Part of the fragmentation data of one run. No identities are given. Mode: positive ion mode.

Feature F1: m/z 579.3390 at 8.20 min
strong (>30%): 180.9931 235.0050 262.9994
medium (5-30%): 162.9820 199.0030 216.9935 219.0094 237.0556 244.9893 264.0028 319.0630 375.1291 393.1381 449.2015

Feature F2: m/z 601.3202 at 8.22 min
strong (>30%): 315.1018 601.3201
medium (5-30%): 179.0713 259.0380 471.1829 499.2501 527.2465 545.2565
weak (<5%): 316.1039 443.1866 500.2573 501.2626 528.2499 546.2604

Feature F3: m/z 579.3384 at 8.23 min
strong (>30%): 180.9928 235.0038 262.9987
medium (5-30%): 152.9986 162.9828 199.0032 216.9939 219.0093 237.0562 244.9882 264.0032 319.0627 393.1375 449.1992

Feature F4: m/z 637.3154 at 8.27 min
strong (>30%): 337.0302 393.0925 525.1888 581.2523 582.2551 637.3146
medium (5-30%): 147.1188 325.2045 337.1087 469.1237 526.1941 583.2566 634.4777
weak (<5%): 239.0513

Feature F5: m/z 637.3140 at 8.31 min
strong (>30%): 325.2056 337.1065 393.0926 525.1876 581.2527 582.2559 637.3145
medium (5-30%): 147.1189 337.0310 338.1138 526.1946 583.2596 634.4398 635.4266

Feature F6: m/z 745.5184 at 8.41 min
strong (>30%): 745.5157
weak (<5%): 133.0890 337.1112 743.4292 743.5030

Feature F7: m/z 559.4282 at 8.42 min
strong (>30%): 559.4246
medium (5-30%): 557.3738
weak (<5%): 261.1151 519.3118

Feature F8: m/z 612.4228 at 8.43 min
strong (>30%): 612.4222
medium (5-30%): 451.2737 457.2639 459.2801 505.2887 590.2983
weak (<5%): 203.0229 315.1034 461.2869 477.2913 479.2804 507.2847 609.3507 609.4400

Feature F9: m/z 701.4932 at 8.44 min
strong (>30%): 701.4908
weak (<5%): 115.0788 310.2920 337.1094 365.1404 625.3660 698.4688 699.4637

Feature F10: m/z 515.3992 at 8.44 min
strong (>30%): 515.3976
medium (5-30%): 513.3601
weak (<5%): 475.3275 477.3426 495.3444

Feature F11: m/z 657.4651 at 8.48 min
strong (>30%): 657.4641
medium (5-30%): 655.4699
weak (<5%): 337.1046 338.1107 339.1171

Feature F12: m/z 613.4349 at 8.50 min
strong (>30%): 611.4161 613.4394
medium (5-30%): 611.9155
weak (<5%): 151.1176 317.1755 337.1126 379.3436 427.3634 505.2868 610.3690

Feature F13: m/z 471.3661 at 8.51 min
strong (>30%): 471.3702
medium (5-30%): 95.0867 251.0533 363.1869 469.3388 469.3658
weak (<5%): 307.1148

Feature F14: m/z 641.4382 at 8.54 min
strong (>30%): 641.4426
medium (5-30%): 325.2054 337.1097 639.4182
weak (<5%): 326.2015 638.3954

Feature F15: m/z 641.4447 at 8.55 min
strong (>30%): 641.4435
medium (5-30%): 325.2031 337.1072
weak (<5%): 305.1618 326.2108 639.3971 639.4311 639.8771

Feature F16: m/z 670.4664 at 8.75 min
strong (>30%): 670.4641
medium (5-30%): 667.5201
weak (<5%): 325.2010 337.1119 365.1368 667.4180 668.4000 668.4763 668.5228

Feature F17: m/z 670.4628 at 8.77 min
strong (>30%): 670.4648
medium (5-30%): 667.5214
weak (<5%): 99.0809 157.1045 175.1335 337.1090 365.1429 366.1506 389.2392 667.3999 668.4116

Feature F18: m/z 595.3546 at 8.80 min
strong (>30%): 595.3522
medium (5-30%): 199.1359 539.2983 593.3417

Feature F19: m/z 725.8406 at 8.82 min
strong (>30%): 725.8396
medium (5-30%): 679.4647
weak (<5%): 438.2882 723.4128 723.5154 723.5472

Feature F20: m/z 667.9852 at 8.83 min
strong (>30%): 331.2059 337.1118 365.1411 447.3026 664.4707 665.4359 665.4744 666.4474

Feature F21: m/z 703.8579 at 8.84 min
strong (>30%): 365.1419
medium (5-30%): 59.0511 99.0814 117.0910 175.1362 366.1439 701.5289
weak (<5%): 233.1727 700.4879

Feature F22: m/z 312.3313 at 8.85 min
strong (>30%): 149.0616 312.3318
medium (5-30%): 88.0773 105.0347
weak (<5%): 310.3144

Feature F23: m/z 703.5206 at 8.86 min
strong (>30%): 365.1417 701.5226
medium (5-30%): 115.0737 117.0927 157.1247 175.1346 337.1092 349.1898 366.1457 459.3478 699.9824 700.4834

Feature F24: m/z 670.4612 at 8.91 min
strong (>30%): 670.4600
medium (5-30%): 115.0755 197.0170 325.2017 337.1113 365.1404 459.3281 667.4140 667.5091 668.4221

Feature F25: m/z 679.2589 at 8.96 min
strong (>30%): 337.1078 365.1403
medium (5-30%): 338.1129 366.1435

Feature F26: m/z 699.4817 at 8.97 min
strong (>30%): 699.4850
weak (<5%): 99.0800 117.0923 175.1346 331.2159 337.1100 389.2559 445.2804 459.3156 459.3391 505.3407 621.4150 696.4699 697.9785

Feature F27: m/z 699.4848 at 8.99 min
strong (>30%): 699.4843
weak (<5%): 99.0825 117.0930 157.1068 175.1358 186.1296 337.1072 389.2577 447.3007 459.3295 505.3448 679.4668 696.9730 697.4559

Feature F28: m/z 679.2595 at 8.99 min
strong (>30%): 337.1089 365.1408
medium (5-30%): 108.0865 338.1127 366.1442

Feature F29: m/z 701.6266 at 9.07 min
strong (>30%): 384.3303 401.3570 698.4763 699.4833 699.9851
medium (5-30%): 355.3021 385.3341 402.3614 665.6057 666.6049 698.9756

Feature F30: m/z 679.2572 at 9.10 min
strong (>30%): 337.1100 365.1403
medium (5-30%): 338.1107 366.1433 381.3885 645.6328 646.6396
weak (<5%): 364.3591 382.3944

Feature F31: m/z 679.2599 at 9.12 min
strong (>30%): 337.1085 365.1405
medium (5-30%): 338.1124 366.1436 381.3871 645.6377
weak (<5%): 646.6428

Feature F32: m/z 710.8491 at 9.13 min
strong (>30%): 117.0911 365.1389 366.1427
medium (5-30%): 108.0879 137.1082 157.1260 166.1298 175.1343 195.1525 233.1802 337.1113 505.3438 563.3766 707.4963

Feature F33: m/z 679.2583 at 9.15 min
strong (>30%): 337.1085 365.1404
medium (5-30%): 338.1143 366.1438 381.3885 645.6378
weak (<5%): 367.1483

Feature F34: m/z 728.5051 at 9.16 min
strong (>30%): 725.5020 725.8391 726.1730 728.5048
medium (5-30%): 726.5063 726.8384

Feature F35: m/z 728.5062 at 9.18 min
strong (>30%): 725.8374 728.5053
medium (5-30%): 725.5012 726.1735 726.5051
weak (<5%): 389.2546 505.3423 679.4722 724.9796 726.6494 726.8303

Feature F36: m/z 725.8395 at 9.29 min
strong (>30%): 725.8370
medium (5-30%): 337.1047 380.2518 723.3925
weak (<5%): 117.0894 157.1242 175.1315 233.1774 365.1439 409.2679 447.2932 503.3281 525.3509 621.4313

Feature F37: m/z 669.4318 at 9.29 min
strong (>30%): 669.4359
medium (5-30%): 325.2034 365.1355 646.9421 667.4145

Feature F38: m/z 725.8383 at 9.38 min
strong (>30%): 725.8391
medium (5-30%): 115.0776 117.0925 175.1353 467.3086
weak (<5%): 157.1087 158.1258 186.1237 337.1063 438.2916 496.3288 525.3568 679.4490 723.4034

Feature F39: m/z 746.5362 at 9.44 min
strong (>30%): 115.0759 117.0914 175.1343 331.2120 389.2559 445.2811 447.2983 505.3387 563.3804 621.4268 679.4662 737.5087 744.5009 744.8490

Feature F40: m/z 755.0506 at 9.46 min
strong (>30%): 117.0918 175.1328 331.2166 337.1121 389.2538 505.3432 752.4917

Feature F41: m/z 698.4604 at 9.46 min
strong (>30%): 698.4565
medium (5-30%): 337.1065 675.4485
weak (<5%): 99.0825 384.3296 401.3502 676.4637

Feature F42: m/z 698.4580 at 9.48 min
strong (>30%): 698.4598
medium (5-30%): 227.1327 337.1066 384.3284 675.4564 675.9495

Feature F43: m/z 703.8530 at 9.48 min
strong (>30%): 365.1403
medium (5-30%): 87.0386 117.0932 157.1232 175.1353 366.1424 384.3314 385.3358
weak (<5%): 401.3597

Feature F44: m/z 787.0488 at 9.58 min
strong (>30%): 787.0485
medium (5-30%): 785.5372
weak (<5%): 117.0917 157.1209 175.1376 186.1246 331.2093 337.1067 389.2571 447.3009 505.3423 563.3796 621.4248 679.4710

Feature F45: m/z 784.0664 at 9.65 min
strong (>30%): 115.0783 117.0919 157.1060 175.1289 331.2157 447.3001 505.3395 563.3840 564.3831 679.4597 725.4943 725.8351 726.1687 726.5126

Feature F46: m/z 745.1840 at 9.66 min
strong (>30%): 745.1832
medium (5-30%): 438.2906
weak (<5%): 337.1096 389.2536 409.2769 447.2983 505.3386 525.3633 563.3906 621.4307 679.4733 743.0165

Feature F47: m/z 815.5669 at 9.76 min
strong (>30%): 815.5664
weak (<5%): 175.1284 186.1256 244.1728 313.2053 337.1057 389.2548 438.2874 447.2998 505.3362 574.4039 679.4620 737.5010

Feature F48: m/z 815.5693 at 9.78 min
strong (>30%): 815.5664
weak (<5%): 115.0764 117.0928 186.1229 215.1465 337.1059 387.2440 389.2634 447.2920 496.3328 505.3381 563.3784 621.4207 737.5125

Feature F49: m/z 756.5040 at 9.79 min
strong (>30%): 756.4990
medium (5-30%): 438.7940

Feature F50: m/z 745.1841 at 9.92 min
strong (>30%): 745.1839
medium (5-30%): 438.2903
weak (<5%): 117.0910 155.0826 174.0724 175.1347 313.2044 409.2685 467.3078 496.3286 525.3414 554.3746 679.4713 737.5068

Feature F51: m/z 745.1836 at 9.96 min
strong (>30%): 745.1829
weak (<5%): 115.0760 117.0918 232.1152 233.1775 262.1353 389.2561 409.2729 438.2958 467.3162 496.3380 525.8560 554.3713 737.5106

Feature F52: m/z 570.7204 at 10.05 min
strong (>30%): 570.7206
medium (5-30%): 155.0844 174.0730 249.0589 365.1400 490.0259

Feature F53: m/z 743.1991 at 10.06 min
strong (>30%): 117.0919 155.0766 175.0752 175.1354 232.1127 261.1346 380.7538 389.2507 409.2727 438.8004 447.2966 496.8328 525.3506 612.4117

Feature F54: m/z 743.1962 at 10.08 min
strong (>30%): 99.0800 117.0914 157.1221 175.1335 337.1062 409.2664 467.3116 525.3595 583.3895 679.4692 737.5042

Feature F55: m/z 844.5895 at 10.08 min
strong (>30%): 844.5906
medium (5-30%): 337.1110 621.4229

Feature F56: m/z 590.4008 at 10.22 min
strong (>30%): 590.4023
weak (<5%): 155.0800 175.0777 204.0913 559.0187

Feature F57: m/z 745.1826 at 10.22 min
strong (>30%): 745.1823
medium (5-30%): 117.0921 175.1329 467.3170
weak (<5%): 115.0779 233.1788 337.1054 380.2437 409.2674 467.8124 496.3395 505.3380

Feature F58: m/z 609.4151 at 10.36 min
strong (>30%): 609.4170
weak (<5%): 203.0967 249.0689 290.1599 307.1077 447.2899

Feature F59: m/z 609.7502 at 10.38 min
strong (>30%): 609.7496
weak (<5%): 117.0884 157.1244 203.0944 204.0927 389.2520 447.2914

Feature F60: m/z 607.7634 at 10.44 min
strong (>30%): 79.0652 155.0788 156.0816 203.0949 232.1152 261.1381 389.2542 438.2863 447.2979 563.3801 605.4167

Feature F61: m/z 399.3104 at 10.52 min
strong (>30%): 399.3111
medium (5-30%): 115.9654 133.9714 163.0761

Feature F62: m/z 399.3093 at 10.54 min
strong (>30%): 399.3107
medium (5-30%): 115.9648 135.9703 163.0778

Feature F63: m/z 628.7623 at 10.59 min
strong (>30%): 628.7631
weak (<5%): 204.0950 232.1085 249.0648 286.8904 380.2500 447.2975 467.3008 496.3356 505.3349 563.3869 625.0351

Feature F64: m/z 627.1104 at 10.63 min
strong (>30%): 624.0367
medium (5-30%): 542.0143 623.0344 625.0421
weak (<5%): 477.9972 541.0109

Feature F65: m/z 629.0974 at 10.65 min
strong (>30%): 629.0967
weak (<5%): 155.0793 233.1755 268.8761 286.8866 307.1097 365.1536 380.2477 389.2503 438.2872 447.2999 467.3105 525.8593 621.4178

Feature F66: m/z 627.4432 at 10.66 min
strong (>30%): 624.0376
medium (5-30%): 174.0738 261.1359 409.2693 542.0123 621.4258 624.3771 625.0398
weak (<5%): 477.9966 623.0312

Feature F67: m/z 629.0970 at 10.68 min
strong (>30%): 629.0980
weak (<5%): 117.0943 174.0726 232.1128 261.1355 286.8906 380.2476 389.2508 409.2686 438.7902 447.2977 505.3362 563.3815 621.4185

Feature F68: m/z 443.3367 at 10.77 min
strong (>30%): 443.3380
weak (<5%): 149.0582

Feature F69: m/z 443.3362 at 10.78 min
strong (>30%): 443.3359
medium (5-30%): 441.3207

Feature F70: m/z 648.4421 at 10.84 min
strong (>30%): 648.4432
medium (5-30%): 337.1078
weak (<5%): 99.0799 175.1330 338.1093 380.2510 409.2716 438.2870 447.2957 467.3130 496.3305 505.3354 563.3781 621.4328

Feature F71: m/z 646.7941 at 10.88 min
strong (>30%): 337.1046 389.2557 447.2958 467.3129 496.3367 621.4215
medium (5-30%): 117.0897 174.0703 203.0931 232.1143 380.7548 409.2719 409.7717 563.3877

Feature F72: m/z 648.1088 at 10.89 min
strong (>30%): 648.1078
medium (5-30%): 337.1056
weak (<5%): 174.0754 203.0931 232.1141 380.2492 389.2537 409.2656 438.2916 447.2990 496.3347 505.3377 563.3721 621.4201

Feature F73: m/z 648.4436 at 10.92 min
strong (>30%): 648.4443
medium (5-30%): 337.1062
weak (<5%): 203.0948 371.2476 380.2508 389.2534 409.2678 447.2941 467.3123 467.8149 505.3371 525.8480 563.3808 621.4202

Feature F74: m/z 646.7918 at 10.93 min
strong (>30%): 337.1070 389.2512 409.2659 438.2899 447.2923 505.3404 563.3856
medium (5-30%): 232.1173 233.1743 313.1982 467.3124 496.3339 525.3590 621.4154

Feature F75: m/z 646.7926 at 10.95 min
strong (>30%): 117.0918 337.1066 389.2524 447.2982 505.3385 563.3789 621.4153
medium (5-30%): 155.0801 371.2479 380.7506 409.2716 438.2890 438.7944 496.3310

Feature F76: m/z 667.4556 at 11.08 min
strong (>30%): 667.4573
weak (<5%): 117.0933 203.0934 232.1119 389.2521 409.7697 438.2836 438.7855 447.2977 487.3250 496.3326 505.3353 563.3761 621.4229

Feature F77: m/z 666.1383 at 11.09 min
strong (>30%): 174.0716 175.1330 203.0918 232.1152 380.2487 409.2709 438.2898 447.2961 467.3153 496.3377 505.3290 563.3813 621.4265 663.4722

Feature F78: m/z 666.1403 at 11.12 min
strong (>30%): 232.1139 351.2274 380.2517 389.2536 409.2680 438.2866 438.7991 447.2972 467.3062 505.3494 506.3485 525.3513 563.3788 621.4338

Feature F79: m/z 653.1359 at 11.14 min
strong (>30%): 337.1049
medium (5-30%): 108.0869 115.0734 117.0916 137.1051 157.1265 166.1288 175.1333 338.1098 447.2929 505.3423
weak (<5%): 505.3156 563.3774

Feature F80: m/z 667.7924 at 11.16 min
strong (>30%): 667.7914
medium (5-30%): 409.2678
weak (<5%): 117.0906 389.2541 438.2906 447.2951 467.3143 467.8176 496.3336 505.3337 525.3483 563.3784 621.4222 622.4236

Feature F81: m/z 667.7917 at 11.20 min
strong (>30%): 667.7908
weak (<5%): 175.1333 371.2419 380.2469 389.2534 409.7727 438.2901 438.7879 447.2947 467.3085 505.3427 525.3539 563.3797 621.4116

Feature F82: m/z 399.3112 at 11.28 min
strong (>30%): 399.3081
medium (5-30%): 115.9644 116.9707 133.9749 352.6814 353.1813

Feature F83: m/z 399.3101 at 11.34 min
strong (>30%): 399.3106
medium (5-30%): 115.9618 116.9739 117.9603 133.9749 135.9676 149.9910 352.6776 353.1829 353.6854 397.2943

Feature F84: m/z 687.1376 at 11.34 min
strong (>30%): 687.1398
medium (5-30%): 496.3354
weak (<5%): 233.1784 380.2362 389.2520 409.2680 438.2825 447.2934 467.8149 496.8288 505.3447 525.8661 563.3796 679.4711

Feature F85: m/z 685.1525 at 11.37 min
strong (>30%): 203.0897 261.1351 313.1942 337.1069 380.2537 409.2712 409.7715 467.8118 496.8368 505.3357 554.3843 563.3818 621.4139 679.4608

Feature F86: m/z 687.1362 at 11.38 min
strong (>30%): 687.1378
medium (5-30%): 438.2867
weak (<5%): 117.0909 157.1205 186.1254 380.2428 389.2562 409.2585 409.7713 447.2976 496.3369 505.3383 621.4258 679.4623

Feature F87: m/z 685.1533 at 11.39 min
strong (>30%): 117.0925 337.1045 380.2487 389.2583 409.2690 438.2903 447.2995 467.3126 496.8365 505.3421 525.3441 621.4235 679.4647 680.4712

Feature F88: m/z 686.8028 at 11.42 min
strong (>30%): 686.8032
weak (<5%): 157.1237 380.2478 389.2518 409.2709 409.7728 438.2913 447.2919 467.3098 496.3319 505.3351 525.8558 563.3865 679.4661

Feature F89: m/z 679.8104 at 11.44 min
strong (>30%): 337.1070 365.1374
medium (5-30%): 338.1108 342.2211 351.2287 366.1407 380.2451 389.2508 409.2675 409.7654 438.2910 447.2978 467.3130 467.8202

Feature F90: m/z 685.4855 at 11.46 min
strong (>30%): 337.1072 351.2276 380.2472 389.2516 409.2635 438.2900 447.2929 467.3109 467.8204 496.3329 505.3360 563.3757 621.4174 679.4543

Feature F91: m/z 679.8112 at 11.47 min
strong (>30%): 337.1052 365.1367
medium (5-30%): 338.1089 366.1419 380.2468 409.2730 438.2866 447.2947 467.3113 496.3338 496.8338 505.3392 525.3489 621.4197

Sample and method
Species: Homo sapiens
Acquired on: maXis
Preparation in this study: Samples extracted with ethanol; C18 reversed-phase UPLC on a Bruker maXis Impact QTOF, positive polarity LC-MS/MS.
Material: skin swab
Clinical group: healthy late preterm infant
Method: C18 RP-UPLC maXis Impact positive mode
Tags: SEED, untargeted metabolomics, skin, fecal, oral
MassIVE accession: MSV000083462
